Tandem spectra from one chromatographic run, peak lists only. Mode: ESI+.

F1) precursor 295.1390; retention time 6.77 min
162.0397 100
120.0809 37
166.0839 17
88.0219 13
230.9510 9
84.0437 8
224.0466 6
248.8823 6
101.0610 5
278.0992 5
163.0379 5
244.9694 5
232.0975 5
84.9609 5

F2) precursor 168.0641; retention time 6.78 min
168.0650 100
150.0372 23
136.0269 6
135.9363 5
135.9599 3
151.0328 3
122.0104 2
151.0615 2
136.9309 2
135.9151 1
134.9525 1
109.0238 1

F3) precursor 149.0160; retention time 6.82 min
116.9855 100
84.9590 37
121.0074 3
130.9613 1
102.9674 1
131.0659 1

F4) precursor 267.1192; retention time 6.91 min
209.0759 100
267.1206 86
136.9310 76
74.9290 55
216.9362 51
56.0775 39
210.9893 37
234.9775 36
234.9021 34
190.9402 31
198.9310 31
165.9607 31
173.0040 29
249.1099 29

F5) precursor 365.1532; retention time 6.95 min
365.1529 100
189.0402 13
233.0677 13
321.1205 12
277.0953 11
347.1651 10
259.0868 6
209.0695 4
319.0832 3
301.0375 3
348.1703 3
213.0140 3
247.1092 2
315.0767 2

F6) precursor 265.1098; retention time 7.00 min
214.9128 100
89.0572 90
246.9769 84
219.0772 64
187.0179 58
219.0551 56
193.0456 55
233.0248 51
89.0215 50
200.9456 50
249.0273 44
232.9433 42
204.9995 34
232.8701 31

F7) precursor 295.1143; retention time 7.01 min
295.1139 100
207.0976 21
162.0394 21
244.9217 9
249.1074 9
228.8965 6
111.0049 5
244.9711 5
102.0598 5
111.0771 4
110.0591 4
249.0029 4
156.8865 3
212.9459 3

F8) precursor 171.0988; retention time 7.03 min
122.9673 100
138.9621 98
121.0041 85
74.9312 72
120.9520 37
171.0983 31
152.9985 30
117.9294 30
152.9788 28
135.0209 27
85.0005 23
96.9334 20
56.9633 19
107.0848 17

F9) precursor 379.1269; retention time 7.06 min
347.1655 100
379.1275 35
277.0949 8
189.0409 4
127.0366 4
319.1109 4
190.0475 3
70.0649 3
310.9240 3
242.0389 3
209.0777 3
288.9686 3
240.0189 3
263.0820 3

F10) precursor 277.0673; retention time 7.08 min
277.0660 100
133.9015 34
84.9575 30
240.9374 24
224.8999 22
83.0224 20
231.0858 20
199.0148 17
216.1034 15
240.8857 15
173.0464 12
260.0888 11
115.0036 11
258.9828 9

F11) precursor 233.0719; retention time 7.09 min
187.0645 100
70.9804 78
129.0225 56
136.9319 33
140.9848 17
55.0524 15
176.0529 14
112.9874 13
171.0710 12
182.9832 12
125.0268 12
185.0479 12
74.9321 12
201.0618 12

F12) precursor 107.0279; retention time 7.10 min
75.0019 100
59.0070 92
88.9525 40
89.0148 34
74.9300 33
107.0244 13
60.9865 10

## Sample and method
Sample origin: Mus musculus
Acquired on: 6545 Q-TOF LC/MS
Study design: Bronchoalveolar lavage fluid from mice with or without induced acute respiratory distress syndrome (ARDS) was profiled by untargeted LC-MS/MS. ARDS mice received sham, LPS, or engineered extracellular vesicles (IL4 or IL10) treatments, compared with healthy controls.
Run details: health: ARDS; extract: chloroform-methanol-water (1:3:1); material: bronchoalveolar lavage fluid; latitude and longitude as deposited: 40.00 N, 83.02 W; treatment: ARDS, engineered EVs (IL10)
Project: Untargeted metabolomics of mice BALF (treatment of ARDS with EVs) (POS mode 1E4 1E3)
